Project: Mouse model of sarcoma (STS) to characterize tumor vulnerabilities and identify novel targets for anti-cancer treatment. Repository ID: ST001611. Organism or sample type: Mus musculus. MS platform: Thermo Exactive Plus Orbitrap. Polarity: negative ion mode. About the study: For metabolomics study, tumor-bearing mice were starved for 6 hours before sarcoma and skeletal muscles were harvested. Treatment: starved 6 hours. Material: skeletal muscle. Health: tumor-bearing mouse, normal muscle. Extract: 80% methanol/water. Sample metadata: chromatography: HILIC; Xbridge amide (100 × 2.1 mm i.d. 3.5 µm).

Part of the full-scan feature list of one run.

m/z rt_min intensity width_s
241.218 1.71 7.7e5 7
305.249 1.71 6.6e5 7
225.186 1.71 5.7e5 6
331.264 1.71 4.4e5 9
267.233 1.71 3.6e5 9
255.233 1.73 1.0e8 11
299.202 1.73 7.7e6 7
257.176 1.73 2.3e6 6
158.061 1.73 1.2e6 10
630.487 1.73 3.6e5 7
281.249 1.75 2.4e7 10
171.139 1.75 1.7e6 7
197.097 1.75 1.6e6 8
199.076 1.77 1.7e7 7
205.160 1.77 1.5e7 8
165.979 1.77 1.5e7 7
374.245 1.77 5.4e6 10
93.035 1.77 4.8e6 7
157.123 1.77 3.1e6 6
129.056 1.77 2.3e6 4
305.119 1.77 2.2e6 8
434.266 1.77 2.0e6 10
437.241 1.77 5.9e5 6
213.143 1.77 4.3e5 8
283.170 1.77 4.2e5 8
146.966 1.77 3.6e5 8
169.123 1.77 3.5e5 6
507.273 1.77 3.4e5 6
253.160 1.77 3.1e5 7
227.122 1.79 5.5e6 7
445.187 1.79 4.4e6 7
185.112 1.79 2.9e6 8
298.145 1.79 1.1e6 8
269.249 1.79 5.5e5 9
129.056 1.81 5.2e6 4
255.010 1.81 2.9e6 6
219.175 1.81 1.7e6 8
143.108 1.81 1.6e6 6
245.191 1.81 1.0e6 8
122.976 1.81 4.9e5 5
339.233 1.83 3.7e6 8
94.981 1.83 3.7e5 8
283.264 1.85 1.8e7 8
121.029 1.85 6.6e6 6
150.002 1.85 4.2e6 5
146.025 1.85 1.4e6 6
73.029 1.85 5.2e5 22
129.092 1.85 4.6e5 6
152.039 1.85 3.8e5 5
144.045 1.85 3.3e5 7
358.297 1.87 1.1e6 17
89.024 1.87 9.3e5 5
242.176 1.89 5.3e5 6
134.895 1.89 3.9e5 16
92.928 1.91 3.8e5 9
115.076 1.93 3.4e5 7
115.040 1.93 3.3e5 10
201.026 1.95 1.7e6 9
217.003 1.95 1.6e6 9
141.017 1.95 1.1e6 15
192.067 1.95 7.3e5 10
89.024 1.97 3.6e7 7
209.949 1.99 3.5e6 7
166.018 1.99 2.9e6 25
182.930 1.99 2.0e6 9
155.911 1.99 1.0e6 7
178.051 1.99 3.3e5 23
128.892 2.01 4.7e5 11
117.056 2.01 3.4e5 11
89.024 2.03 4.0e7 5
87.009 2.16 2.2e6 18
130.889 2.16 7.7e5 16
128.892 2.16 7.0e5 7
144.870 2.16 3.9e5 6
146.867 2.16 3.7e5 14
218.103 2.18 1.1e6 30
92.928 2.18 9.6e5 11
94.925 2.18 6.8e5 11
142.999 2.18 4.4e5 14
221.012 2.18 3.8e5 17
386.328 2.20 1.7e6 11
241.012 2.20 6.1e5 14
117.056 2.20 5.2e5 17
362.284 2.26 5.9e5 14
89.024 2.34 8.0e7 20
122.976 2.38 1.1e6 5
196.029 2.40 1.3e6 14
89.021 2.40 1.2e6 15
166.018 2.42 4.0e6 13
116.929 2.42 6.1e5 15
71.014 2.42 5.2e5 30
201.038 2.42 4.9e5 14
80.917 2.42 3.8e5 12
124.991 2.44 3.0e6 10
124.007 2.44 5.1e5 14
117.056 2.44 3.7e5 11
94.981 2.44 3.4e5 19
89.024 2.46 1.7e8 13
87.009 2.50 4.9e6 13
124.991 2.54 2.7e6 9
89.024 2.58 2.0e8 15
71.014 2.58 4.6e5 7
372.304 2.62 7.3e5 9
747.521 2.64 1.7e6 6
773.538 2.64 3.9e5 5
137.987 2.66 7.8e5 6
241.012 2.68 7.5e6 5
90.028 2.68 7.3e6 11
142.999 2.68 5.8e6 5
885.554 2.68 4.5e6 5
173.009 2.68 2.2e6 5
208.986 2.68 1.6e6 5
205.035 2.68 1.3e6 5
129.019 2.68 7.7e5 6
834.532 2.68 7.7e5 6
263.041 2.68 7.1e5 5
883.539 2.68 7.0e5 5
71.014 2.68 6.4e5 20
112.988 2.68 5.7e5 5
99.009 2.68 4.4e5 5
111.009 2.68 3.9e5 6
87.045 2.68 3.5e5 3
857.523 2.68 3.2e5 5
295.067 2.68 3.2e5 5
255.233 2.70 4.7e5 6
281.249 2.70 3.8e5 5
121.041 2.72 6.1e5 5
92.928 2.76 6.9e5 6
94.925 2.76 5.2e5 12
221.012 2.76 4.9e5 12
602.302 2.76 3.7e5 6
90.028 2.78 5.4e6 4
524.278 2.84 1.4e6 7
462.299 2.84 6.3e5 7
554.303 2.86 5.6e5 9
464.315 2.86 5.4e5 10
73.029 2.88 5.8e5 7
89.024 2.90 2.6e8 10
558.334 2.90 2.0e6 6
226.996 2.90 1.6e6 17
436.284 2.90 1.1e6 7
101.024 2.90 3.4e5 27
582.378 2.92 2.4e6 7
580.363 2.92 4.0e5 7
556.319 2.92 3.4e5 12
612.391 2.94 1.3e6 10
530.301 2.94 9.9e5 7
578.347 2.94 4.7e5 12
89.033 2.94 4.1e5 7
111.020 2.96 7.7e5 8
608.358 2.96 3.2e5 8
117.019 2.97 1.1e6 9
89.052 2.97 4.4e5 7
89.015 2.97 3.7e5 16
554.348 2.99 3.5e6 8
89.024 3.01 3.3e8 12
584.358 3.01 3.8e6 7
71.014 3.01 6.5e5 13
241.083 3.01 3.2e5 12
386.213 3.03 8.9e6 14
145.051 3.03 1.5e6 30
480.310 3.03 1.4e6 8
452.278 3.13 9.0e5 7
89.016 3.17 3.6e5 22
89.027 3.19 2.5e6 15
201.038 3.19 2.1e6 26
89.024 3.23 3.1e8 14
119.035 3.25 9.2e5 14
160.062 3.25 4.6e5 10
103.040 3.27 1.0e6 62
71.014 3.27 6.5e5 8
88.997 3.27 4.8e5 11
89.027 3.29 2.4e6 11
118.023 3.29 1.5e6 5
89.024 3.33 3.1e8 11
71.014 3.35 5.6e5 13
73.029 3.37 3.3e6 11
118.023 3.37 1.5e6 13
99.009 3.37 1.5e6 29
117.017 3.37 6.2e5 5
226.996 3.39 2.2e6 22
142.999 3.39 2.0e6 20
173.009 3.39 1.4e6 19
281.052 3.39 9.0e5 16
263.041 3.39 5.0e5 15
309.047 3.39 4.2e5 19
111.009 3.41 7.5e5 18
187.042 3.41 6.4e5 21
129.019 3.47 1.1e6 30
786.512 3.50 4.3e5 26
862.566 3.50 4.1e5 20
171.139 3.50 4.0e5 60
90.028 3.52 2.2e6 5
141.017 3.52 3.5e5 13
128.035 3.54 2.3e6 12
146.046 3.54 3.9e5 18
212.023 3.56 3.2e5 13
218.103 3.58 8.7e6 20
137.036 3.58 4.5e5 9
73.029 3.60 4.7e6 8
